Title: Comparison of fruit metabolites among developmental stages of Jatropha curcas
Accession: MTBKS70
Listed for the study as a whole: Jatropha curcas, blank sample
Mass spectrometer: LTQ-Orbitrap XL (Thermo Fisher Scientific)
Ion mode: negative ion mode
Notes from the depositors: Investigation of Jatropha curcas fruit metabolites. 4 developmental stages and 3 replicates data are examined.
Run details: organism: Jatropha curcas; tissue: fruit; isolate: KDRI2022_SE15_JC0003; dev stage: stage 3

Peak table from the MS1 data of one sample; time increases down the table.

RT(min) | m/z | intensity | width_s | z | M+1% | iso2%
6.58 | 1123.316 | 1.6e5 | 13 | - | - | -
6.58 | 1374.447 | 1.6e5 | 10 | - | - | -
6.58 | 1409.912 | 1.5e5 | 7 | 2 | 159 | -
6.58 | 782.205 | 1.5e5 | 7 | - | - | -
6.58 | 471.075 | 1.3e5 | 8 | - | - | -
6.58 | 903.266 | 1.2e5 | 10 | - | - | -
6.58 | 746.219 | 1.0e5 | 8 | - | - | -
6.58 | 1075.329 | 1.0e5 | 10 | - | - | -
6.58 | 491.124 | 7.0e4 | 7 | - | - | -
6.58 | 1064.318 | 6.8e4 | 20 | - | - | -
6.61 | 701.235 | 7.8e5 | 7 | 1 | 28 | -
6.61 | 591.177 | 7.2e5 | 8 | 1 | 21 | -
6.61 | 933.292 | 6.7e5 | 8 | 1 | 38 | -
6.61 | 1032.333 | 6.1e5 | 13 | 1 | 51 | 18
6.61 | 896.738 | 5.4e5 | 8 | 2 | 65 | -
6.61 | 1067.795 | 4.6e5 | 8 | 1 | 36 | -
6.61 | 725.681 | 4.5e5 | 8 | 2 | 48 | -
6.61 | 1068.298 | 2.8e5 | 8 | 1 | 27 | -
6.61 | 221.030 | 2.4e5 | 21 | - | - | -
6.61 | 313.041 | 2.4e5 | 8 | - | - | -
6.61 | 655.229 | 2.3e5 | 7 | - | - | -
6.61 | 313.114 | 2.2e5 | 8 | - | - | -
6.61 | 892.285 | 1.9e5 | 20 | - | - | -
6.61 | 554.622 | 1.7e5 | 7 | - | - | -
6.61 | 545.219 | 1.5e5 | 6 | - | - | -
6.61 | 1275.407 | 1.1e5 | 8 | - | - | -
6.61 | 604.068 | 1.0e5 | 24 | - | - | -
6.61 | 149.009 | 1.0e5 | 8 | - | - | -
6.61 | 431.140 | 7.3e4 | 16 | - | - | -
6.61 | 845.276 | 7.1e4 | 21 | - | - | -
6.63 | 549.166 | 6.9e5 | 8 | 1 | 14 | -
6.63 | 1217.402 | 4.0e5 | 8 | 1 | 44 | 21
6.63 | 403.109 | 4.0e5 | 8 | - | - | -
6.63 | 439.076 | 2.9e5 | 17 | - | - | -
6.63 | 327.093 | 2.5e5 | 10 | - | - | -
6.63 | 1110.253 | 2.4e5 | 9 | 1 | 42 | -
6.63 | 518.118 | 9.3e4 | 8 | - | - | -
6.63 | 539.137 | 8.6e4 | 11 | - | - | -
6.63 | 349.090 | 8.2e4 | 8 | - | - | -
6.66 | 847.293 | 2.6e5 | 6 | - | - | -
6.66 | 412.145 | 2.1e5 | 8 | - | - | -
6.66 | 593.156 | 2.0e5 | 9 | - | - | -
6.66 | 881.252 | 9.8e4 | 8 | - | - | -
6.66 | 191.047 | 9.7e4 | 9 | - | - | -
6.66 | 661.123 | 8.9e4 | 11 | - | - | -
6.66 | 977.762 | 7.9e4 | 6 | 2 | 78 | -
6.66 | 662.223 | 7.9e4 | 9 | - | - | -
6.66 | 935.273 | 6.7e4 | 6 | - | - | -
6.68 | 237.061 | 4.6e5 | 14 | 1 | 13 | -
6.68 | 533.157 | 2.1e5 | 8 | 1 | 23 | -
6.68 | 1105.306 | 1.9e5 | 8 | 1 | 37 | -
6.68 | 930.190 | 1.7e5 | 8 | 1 | 28 | -
6.68 | 867.227 | 1.3e5 | 6 | - | - | -
6.68 | 1199.392 | 1.2e5 | 6 | - | - | -
6.71 | 289.033 | 7.8e5 | 11 | 1 | 8 | -
6.71 | 763.190 | 4.3e5 | 9 | 1 | 37 | -
6.71 | 1021.382 | 2.7e5 | 11 | 1 | 56 | 21
6.71 | 533.184 | 2.3e5 | 9 | - | - | -
6.71 | 369.104 | 2.0e5 | 11 | - | - | -
6.71 | 618.084 | 1.8e5 | 11 | - | - | -
6.71 | 405.101 | 1.8e5 | 9 | - | - | -
6.71 | 525.112 | 1.6e5 | 11 | - | - | -
6.71 | 127.040 | 1.2e5 | 14 | - | - | -
6.71 | 236.077 | 1.1e5 | 8 | - | - | -
6.71 | 578.193 | 1.1e5 | 9 | - | - | -
6.71 | 366.104 | 9.1e4 | 8 | - | - | -
6.71 | 747.217 | 7.5e4 | 11 | - | - | -
6.71 | 428.140 | 7.1e4 | 9 | - | - | -
6.73 | 297.082 | 5.6e5 | 9 | 1 | 8 | -
6.73 | 503.161 | 1.9e5 | 19 | - | - | -
6.73 | 481.096 | 1.8e5 | 11 | - | - | -
6.73 | 289.023 | 1.6e5 | 11 | - | - | -
6.73 | 805.451 | 1.6e5 | 8 | 1 | 27 | -
6.73 | 631.148 | 1.3e5 | 9 | - | - | -
6.73 | 174.041 | 1.1e5 | 9 | - | - | -
6.73 | 493.177 | 1.0e5 | 6 | - | - | -
6.73 | 751.190 | 1.0e5 | 5 | - | - | -
6.73 | 254.052 | 9.7e4 | 11 | - | - | -
6.73 | 407.077 | 6.9e4 | 8 | - | - | -
6.76 | 520.166 | 6.4e5 | 6 | - | - | -
6.76 | 105.019 | 6.3e5 | 11 | - | - | -
6.76 | 336.093 | 3.5e5 | 8 | - | - | -
6.76 | 411.025 | 3.1e5 | 17 | - | - | -
6.76 | 447.135 | 2.9e5 | 16 | 1 | 20 | -
6.76 | 112.988 | 2.3e5 | 8 | - | - | -
6.76 | 409.075 | 2.0e5 | 6 | - | - | -
6.76 | 486.146 | 1.9e5 | 8 | - | - | -
6.76 | 1012.334 | 1.8e5 | 8 | 1 | 40 | -
6.76 | 144.030 | 1.4e5 | 9 | - | - | -
6.76 | 227.032 | 1.3e5 | 16 | - | - | -
6.76 | 319.007 | 1.2e5 | 11 | - | - | -
6.76 | 605.156 | 1.1e5 | 8 | - | - | -
6.76 | 357.140 | 8.6e4 | 6 | - | - | -
6.76 | 305.009 | 8.2e4 | 11 | - | - | -
6.76 | 677.213 | 7.2e4 | 8 | - | - | -
6.76 | 199.056 | 7.2e4 | 26 | - | - | -
6.79 | 540.165 | 7.1e5 | 14 | 1 | 23 | 4
6.79 | 508.166 | 2.6e5 | 6 | - | - | -
6.79 | 316.103 | 2.3e5 | 6 | - | - | -
6.79 | 285.082 | 2.0e5 | 11 | - | - | -
6.79 | 568.151 | 1.9e5 | 8 | - | - | -
6.79 | 413.022 | 1.7e5 | 17 | - | - | -
6.79 | 397.098 | 1.3e5 | 13 | - | - | -
6.79 | 211.082 | 7.5e4 | 15 | - | - | -
6.81 | 182.046 | 6.6e5 | 8 | - | - | -
6.81 | 403.109 | 4.3e5 | 12 | - | - | -
6.81 | 524.161 | 3.0e5 | 7 | - | - | -
6.81 | 226.035 | 2.9e5 | 8 | - | - | -
6.81 | 207.059 | 2.5e5 | 7 | - | - | -
6.81 | 329.072 | 2.2e5 | 10 | - | - | -
6.81 | 362.109 | 2.1e5 | 8 | - | - | -
6.81 | 275.017 | 1.8e5 | 10 | - | - | -
6.81 | 761.282 | 1.3e5 | 8 | 1 | 32 | -
6.81 | 406.098 | 1.2e5 | 7 | - | - | -
6.81 | 827.265 | 1.1e5 | 10 | - | - | -
6.81 | 514.133 | 9.2e4 | 6 | - | - | -
6.81 | 485.149 | 9.0e4 | 11 | - | - | -
6.81 | 603.188 | 8.5e4 | 8 | - | - | -
6.81 | 544.187 | 8.0e4 | 7 | - | - | -
6.81 | 360.093 | 7.7e4 | 7 | - | - | -
6.84 | 615.224 | 3.7e5 | 8 | 1 | 17 | -
6.84 | 261.072 | 2.7e5 | 8 | - | - | -
6.84 | 145.014 | 2.5e5 | 22 | - | - | -
6.84 | 1084.182 | 2.5e5 | 10 | 1 | 22 | -
6.84 | 1075.318 | 1.8e5 | 10 | - | - | -
6.84 | 563.075 | 1.8e5 | 19 | - | - | -
6.84 | 202.072 | 1.1e5 | 10 | - | - | -
6.84 | 589.161 | 1.1e5 | 8 | - | - | -
6.84 | 659.213 | 7.6e4 | 7 | - | - | -
6.87 | 215.033 | 8.3e5 | 14 | 1 | 5 | 31
6.87 | 259.022 | 7.9e5 | 12 | 1 | 7 | 25
6.87 | 723.218 | 4.0e5 | 8 | 1 | 22 | -
6.87 | 561.077 | 3.2e5 | 13 | - | - | -
6.87 | 675.161 | 1.9e5 | 13 | - | - | -
6.87 | 620.019 | 1.4e5 | 8 | - | - | -
6.87 | 471.075 | 1.3e5 | 12 | - | - | -
6.87 | 309.022 | 1.3e5 | 17 | - | - | -
6.87 | 578.138 | 9.5e4 | 7 | - | - | -
6.87 | 427.001 | 9.2e4 | 17 | - | - | -
6.87 | 241.012 | 7.7e4 | 8 | - | - | -
6.87 | 403.019 | 7.7e4 | 15 | - | - | -
6.87 | 382.135 | 7.5e4 | 7 | - | - | -
6.87 | 242.051 | 7.5e4 | 15 | - | - | -
6.87 | 919.313 | 6.7e4 | 22 | 1 | 49 | -
6.90 | 162.954 | 5.1e5 | 24 | 1 | 7 | -
6.90 | 236.023 | 4.7e5 | 8 | - | - | -
6.90 | 207.059 | 4.2e5 | 14 | 1 | 12 | -
6.90 | 225.057 | 3.8e5 | 31 | - | - | -
6.90 | 875.324 | 3.5e5 | 17 | 1 | 48 | -
6.90 | 349.105 | 2.8e5 | 17 | - | - | -
6.90 | 179.053 | 2.6e5 | 12 | - | - | -
6.90 | 471.134 | 2.3e5 | 9 | - | - | -
6.90 | 365.156 | 1.8e5 | 9 | - | - | -
6.90 | 425.004 | 1.6e5 | 10 | - | - | -
6.90 | 440.927 | 1.5e5 | 14 | - | - | -
6.90 | 225.070 | 1.1e5 | 30 | - | - | -
6.90 | 257.054 | 8.6e4 | 7 | - | - | -
6.90 | 350.098 | 7.7e4 | 16 | - | - | -
6.90 | 286.041 | 7.7e4 | 10 | - | - | -
6.90 | 447.008 | 7.4e4 | 12 | - | - | -
6.90 | 303.012 | 7.0e4 | 10 | - | - | -
6.93 | 515.208 | 7.4e5 | 9 | 1 | 15 | -
6.93 | 401.129 | 6.2e5 | 9 | 1 | 16 | -
6.93 | 522.201 | 3.3e5 | 7 | - | - | -
6.93 | 697.210 | 2.3e5 | 17 | - | - | -
6.93 | 379.135 | 2.0e5 | 9 | - | - | -
6.93 | 263.088 | 1.7e5 | 7 | - | - | -
6.93 | 393.062 | 1.3e5 | 7 | - | - | -
6.93 | 442.924 | 1.1e5 | 12 | - | - | -
6.93 | 446.078 | 9.5e4 | 14 | - | - | -
6.93 | 505.987 | 8.4e4 | 23 | - | - | -
6.95 | 419.140 | 5.9e5 | 7 | - | - | -
6.95 | 299.061 | 3.4e5 | 9 | - | - | -
6.95 | 394.107 | 2.8e5 | 22 | - | - | -
6.95 | 365.119 | 2.2e5 | 9 | - | - | -
6.95 | 128.959 | 1.6e5 | 15 | - | - | -
6.95 | 558.175 | 1.5e5 | 9 | - | - | -
6.95 | 438.097 | 1.4e5 | 17 | - | - | -
6.95 | 251.077 | 1.2e5 | 12 | - | - | -
6.95 | 162.041 | 1.1e5 | 7 | - | - | -
6.95 | 307.043 | 9.8e4 | 7 | - | - | -
6.95 | 277.023 | 8.7e4 | 15 | - | - | -
6.95 | 304.112 | 7.1e4 | 16 | - | - | -
6.98 | 373.098 | 6.4e5 | 9 | 1 | 13 | -
6.98 | 442.016 | 4.0e5 | 12 | - | - | -
6.98 | 163.025 | 2.4e5 | 10 | - | - | -
6.98 | 103.004 | 2.2e5 | 17 | - | - | -
6.98 | 568.071 | 1.9e5 | 17 | 1 | 23 | 68
6.98 | 1178.428 | 1.7e5 | 20 | 1 | 62 | 25
6.98 | 239.040 | 1.4e5 | 9 | - | - | -
6.98 | 419.103 | 1.4e5 | 9 | - | - | -
6.98 | 438.931 | 1.3e5 | 17 | - | - | -
6.98 | 283.067 | 1.0e5 | 14 | - | - | -
6.98 | 865.295 | 8.4e4 | 16 | - | - | -
6.98 | 384.078 | 7.9e4 | 14 | - | - | -
6.98 | 577.371 | 7.0e4 | 22 | - | - | -
7.01 | 220.046 | 4.1e5 | 7 | - | - | -
7.01 | 150.049 | 3.5e5 | 7 | - | - | -
7.01 | 659.393 | 2.5e5 | 20 | - | - | -
7.01 | 181.071 | 2.2e5 | 10 | - | - | -
7.01 | 461.150 | 2.1e5 | 9 | - | - | -
7.01 | 299.098 | 1.9e5 | 7 | - | - | -
7.01 | 1145.684 | 1.8e5 | 20 | 1 | 74 | -
7.01 | 277.033 | 1.8e5 | 20 | - | - | -
7.01 | 353.108 | 1.1e5 | 28 | - | - | -
7.01 | 353.072 | 1.1e5 | 22 | - | - | -
7.01 | 498.154 | 9.9e4 | 7 | - | - | -
7.01 | 359.083 | 9.2e4 | 9 | - | - | -
7.01 | 698.214 | 8.8e4 | 15 | 1 | 43 | -
7.01 | 151.050 | 8.1e4 | 7 | - | - | -
7.01 | 327.056 | 7.7e4 | 7 | - | - | -
7.01 | 185.020 | 7.5e4 | 5 | - | - | -
7.01 | 299.025 | 7.0e4 | 10 | - | - | -
7.01 | 199.057 | 6.9e4 | 14 | - | - | -
7.04 | 112.988 | 7.2e5 | 17 | - | - | -
7.04 | 412.985 | 7.1e5 | 5 | - | - | -
7.04 | 111.009 | 4.9e5 | 22 | - | - | -
7.04 | 324.093 | 3.1e5 | 7 | - | - | -
7.04 | 683.223 | 2.1e5 | 5 | - | - | -
7.04 | 142.998 | 2.1e5 | 9 | - | - | -
7.04 | 288.996 | 2.0e5 | 5 | - | - | -
7.04 | 288.987 | 1.9e5 | 7 | - | - | -
7.04 | 533.135 | 1.8e5 | 9 | - | - | -
7.04 | 852.269 | 1.7e5 | 7 | - | - | -
7.04 | 221.030 | 1.6e5 | 9 | - | - | -
7.04 | 368.083 | 1.5e5 | 7 | - | - | -
7.04 | 515.124 | 1.4e5 | 7 | - | - | -
7.04 | 618.048 | 1.3e5 | 5 | - | - | -
7.04 | 295.030 | 1.2e5 | 7 | - | - | -
7.04 | 254.015 | 1.1e5 | 9 | - | - | -
7.04 | 249.061 | 1.0e5 | 10 | - | - | -
7.04 | 270.986 | 9.5e4 | 5 | - | - | -
7.04 | 711.219 | 7.0e4 | 10 | - | - | -
7.07 | 115.003 | 6.1e5 | 7 | - | - | -
7.07 | 381.103 | 4.4e5 | 9 | - | - | -
7.07 | 347.025 | 3.7e5 | 7 | - | - | -
7.07 | 193.071 | 3.3e5 | 7 | - | - | -
7.07 | 385.098 | 2.2e5 | 10 | - | - | -
7.07 | 781.223 | 1.9e5 | 17 | - | - | -
7.07 | 311.098 | 1.2e5 | 9 | - | - | -
7.07 | 533.077 | 1.1e5 | 8 | - | - | -
7.07 | 603.176 | 7.3e4 | 9 | - | - | -
7.10 | 579.176 | 8.0e5 | 5 | - | - | -
7.10 | 607.171 | 8.0e5 | 7 | - | - | -
7.10 | 445.119 | 5.8e5 | 7 | 1 | 15 | -
7.10 | 457.049 | 5.8e5 | 5 | - | - | -
7.10 | 177.040 | 5.6e5 | 35 | - | - | -
7.10 | 605.192 | 5.4e5 | 7 | 1 | 27 | -
7.10 | 459.135 | 4.8e5 | 7 | - | - | -
7.10 | 133.017 | 3.7e5 | 12 | 1 | 13 | -
7.10 | 721.203 | 3.1e5 | 7 | - | - | -
7.10 | 835.198 | 3.1e5 | 5 | - | - | -
7.10 | 854.127 | 2.7e5 | 5 | - | - | -
7.10 | 346.055 | 2.7e5 | 7 | - | - | -
7.10 | 965.261 | 2.6e5 | 7 | - | - | -
7.10 | 321.082 | 2.5e5 | 5 | - | - | -
7.10 | 913.266 | 1.8e5 | 14 | 1 | 39 | -
7.10 | 327.093 | 1.8e5 | 10 | - | - | -
7.10 | 662.101 | 1.6e5 | 5 | - | - | -
7.10 | 855.260 | 1.6e5 | 7 | - | - | -
7.10 | 1045.307 | 1.6e5 | 5 | - | - | -
7.10 | 190.035 | 1.4e5 | 7 | - | - | -
7.10 | 239.077 | 1.4e5 | 30 | - | - | -
7.10 | 281.087 | 1.2e5 | 7 | - | - | -
7.10 | 324.057 | 1.1e5 | 7 | - | - | -
7.10 | 179.052 | 1.1e5 | 30 | - | - | -
7.10 | 985.287 | 9.9e4 | 7 | - | - | -
7.10 | 429.124 | 9.3e4 | 10 | - | - | -
7.10 | 695.187 | 9.0e4 | 7 | - | - | -
7.10 | 220.054 | 8.3e4 | 19 | - | - | -
7.13 | 559.150 | 6.1e5 | 7 | - | - | -
7.13 | 653.032 | 3.3e5 | 7 | - | - | -
7.13 | 517.140 | 2.3e5 | 7 | - | - | -
7.13 | 799.234 | 2.3e5 | 7 | - | - | -
7.13 | 232.046 | 1.9e5 | 7 | - | - | -
7.13 | 841.245 | 1.5e5 | 7 | - | - | -
7.13 | 471.098 | 1.3e5 | 7 | - | - | -
7.13 | 856.227 | 1.1e5 | 8 | - | - | -
7.15 | 116.007 | 2.2e5 | 7 | 1 | 15 | -
7.15 | 154.998 | 2.0e5 | 18 | - | - | -
7.15 | 275.021 | 1.8e5 | 13 | - | - | -
7.15 | 133.005 | 1.5e5 | 7 | - | - | -
7.15 | 133.022 | 1.4e5 | 8 | - | - | -
7.15 | 133.007 | 1.3e5 | 10 | - | - | -
7.15 | 117.019 | 1.3e5 | 10 | - | - | -
7.15 | 133.021 | 1.3e5 | 10 | - | - | -
7.15 | 133.003 | 1.0e5 | 10 | - | - | -
7.15 | 133.025 | 1.0e5 | 7 | - | - | -
7.15 | 133.006 | 9.8e4 | 10 | - | - | -
7.15 | 133.002 | 8.5e4 | 8 | - | - | -
7.15 | 133.025 | 8.4e4 | 10 | - | - | -
7.15 | 961.288 | 7.9e4 | 13 | - | - | -
7.18 | 362.996 | 1.4e5 | 10 | - | - | -
7.18 | 259.057 | 8.9e4 | 5 | - | - | -
7.21 | 439.003 | 1.1e5 | 17 | - | - | -
7.21 | 319.946 | 1.1e5 | 12 | - | - | -
7.21 | 454.975 | 8.3e4 | 13 | - | - | -
7.24 | 963.339 | 6.7e5 | 53 | 1 | 43 | 18
7.24 | 747.408 | 4.9e5 | 54 | - | - | -
7.24 | 289.017 | 3.7e5 | 22 | - | - | -
7.24 | 290.993 | 1.5e5 | 22 | - | - | -
7.24 | 464.139 | 9.5e4 | 10 | - | - | -
7.24 | 500.133 | 8.3e4 | 19 | - | - | -
7.27 | 230.991 | 2.4e5 | 25 | - | - | -
7.27 | 225.071 | 9.0e4 | 51 | - | - | -
7.27 | 133.008 | 7.4e4 | 10 | - | - | -
7.27 | 233.066 | 7.4e4 | 20 | - | - | -
7.29 | 225.057 | 2.6e5 | 10 | - | - | -
7.29 | 476.967 | 7.8e4 | 13 | - | - | -
7.32 | 225.069 | 1.3e5 | 29 | - | - | -
7.32 | 246.967 | 1.3e5 | 48 | - | - | -
7.32 | 230.981 | 1.2e5 | 51 | - | - | -
7.32 | 179.050 | 7.5e4 | 22 | - | - | -
7.38 | 322.077 | 1.0e5 | 12 | - | - | -
7.41 | 431.103 | 1.4e5 | 29 | - | - | -
7.41 | 505.987 | 1.3e5 | 15 | - | - | -
7.41 | 199.058 | 7.6e4 | 41 | - | - | -
7.41 | 263.077 | 7.4e4 | 27 | - | - | -
7.44 | 188.056 | 3.1e5 | 12 | - | - | -
7.44 | 337.041 | 1.1e5 | 15 | - | - | -
7.44 | 225.073 | 7.7e4 | 17 | - | - | -
7.44 | 377.085 | 7.2e4 | 31 | - | - | -
7.46 | 269.051 | 4.2e5 | 31 | - | - | -
7.46 | 325.077 | 2.6e5 | 20 | - | - | -
7.46 | 260.965 | 2.3e5 | 29 | - | - | -
7.46 | 316.991 | 1.9e5 | 15 | - | - | -
7.46 | 487.129 | 1.4e5 | 15 | - | - | -
7.46 | 279.035 | 1.1e5 | 17 | - | - | -
7.46 | 277.023 | 9.5e4 | 29 | - | - | -
7.49 | 975.340 | 9.9e4 | 19 | - | - | -
7.49 | 494.122 | 9.8e4 | 14 | - | - | -
7.55 | 387.113 | 4.9e5 | 88 | - | - | -
7.55 | 919.313 | 1.1e5 | 50 | 1 | 58 | -
7.55 | 690.216 | 9.7e4 | 76 | 1 | 37 | -
7.55 | 281.014 | 7.5e4 | 20 | - | - | -
7.58 | 540.128 | 1.1e5 | 31 | - | - | -
7.58 | 225.052 | 9.5e4 | 26 | - | - | -
7.61 | 313.077 | 5.7e5 | 58 | - | - | -
7.61 | 520.078 | 1.3e5 | 38 | 1 | 20 | -
7.61 | 216.975 | 1.2e5 | 41 | - | - | -
7.63 | 179.052 | 1.1e5 | 20 | - | - | -
7.63 | 133.011 | 9.9e4 | 21 | - | - | -
7.63 | 179.060 | 8.4e4 | 26 | - | - | -
7.66 | 482.122 | 1.3e5 | 43 | - | - | -
7.72 | 748.412 | 1.9e5 | 27 | - | - | -
7.75 | 275.021 | 1.4e5 | 19 | - | - | -
7.75 | 179.052 | 8.0e4 | 10 | - | - | -
7.83 | 504.104 | 8.5e4 | 45 | - | - | -
7.86 | 321.082 | 7.7e4 | 28 | - | - | -
7.89 | 455.103 | 7.8e4 | 17 | - | - | -
7.95 | 119.035 | 5.8e5 | 134 | - | - | -
7.98 | 199.056 | 7.1e4 | 22 | - | - | -
8.03 | 388.117 | 9.0e4 | 35 | - | - | -
8.06 | 225.064 | 3.8e5 | 17 | - | - | -
8.06 | 225.057 | 2.6e5 | 12 | - | - | -
8.06 | 217.029 | 1.9e5 | 49 | - | - | -
8.06 | 179.058 | 1.5e5 | 17 | - | - | -
8.06 | 833.356 | 9.6e4 | 56 | - | - | -
8.06 | 281.087 | 7.5e4 | 23 | - | - | -
8.06 | 321.063 | 7.1e4 | 23 | - | - | -
8.09 | 865.295 | 1.2e5 | 89 | - | - | -
8.12 | 643.171 | 1.5e5 | 46 | - | - | -
8.12 | 530.161 | 8.6e4 | 46 | - | - | -
8.15 | 432.062 | 8.3e4 | 51 | - | - | -
8.15 | 446.068 | 6.9e4 | 18 | - | - | -
8.18 | 835.353 | 7.2e4 | 51 | - | - | -
8.21 | 877.329 | 1.1e5 | 61 | - | - | -
8.21 | 1050.290 | 6.7e4 | 34 | - | - | -
8.24 | 438.096 | 1.8e5 | 58 | - | - | -
8.24 | 402.025 | 9.7e4 | 46 | - | - | -
8.27 | 522.153 | 3.0e5 | 32 | - | - | -
8.27 | 225.066 | 3.0e5 | 25 | - | - | -
8.27 | 384.078 | 2.3e5 | 49 | - | - | -
8.27 | 963.499 | 9.0e4 | 49 | - | - | -
8.27 | 220.054 | 7.5e4 | 37 | - | - | -
8.27 | 381.103 | 6.9e4 | 23 | - | - | -
8.30 | 529.167 | 3.5e5 | 49 | - | - | -
8.33 | 742.066 | 2.6e5 | 18 | 1 | 20 | -
8.33 | 128.959 | 2.0e5 | 51 | - | - | -
8.33 | 395.011 | 8.3e4 | 34 | - | - | -
8.33 | 199.059 | 7.5e4 | 39 | - | - | -
8.39 | 353.108 | 2.7e5 | 32 | - | - | -
8.39 | 393.014 | 1.3e5 | 35 | - | - | -
8.39 | 407.046 | 1.2e5 | 16 | - | - | -
8.39 | 381.014 | 9.5e4 | 30 | - | - | -
8.39 | 179.052 | 9.0e4 | 14 | - | - | -
8.39 | 523.157 | 8.0e4 | 25 | - | - | -
8.42 | 171.030 | 1.8e5 | 28 | - | - | -
8.42 | 309.022 | 1.4e5 | 46 | - | - | -
8.42 | 351.092 | 7.9e4 | 30 | - | - | -
8.45 | 1449.790 | 1.5e5 | 48 | - | - | -
8.48 | 1178.427 | 3.3e5 | 92 | - | - | -
8.48 | 1319.647 | 1.2e5 | 54 | - | - | -
8.48 | 572.064 | 1.1e5 | 51 | - | - | -
8.48 | 403.018 | 1.0e5 | 48 | - | - | -
8.48 | 1180.434 | 9.4e4 | 21 | - | - | -
8.51 | 145.014 | 7.0e5 | 39 | 1 | 6 | -
8.51 | 304.112 | 1.6e5 | 51 | - | - | -
8.51 | 962.495 | 1.5e5 | 58 | - | - | -
8.51 | 446.078 | 8.1e4 | 49 | - | - | -
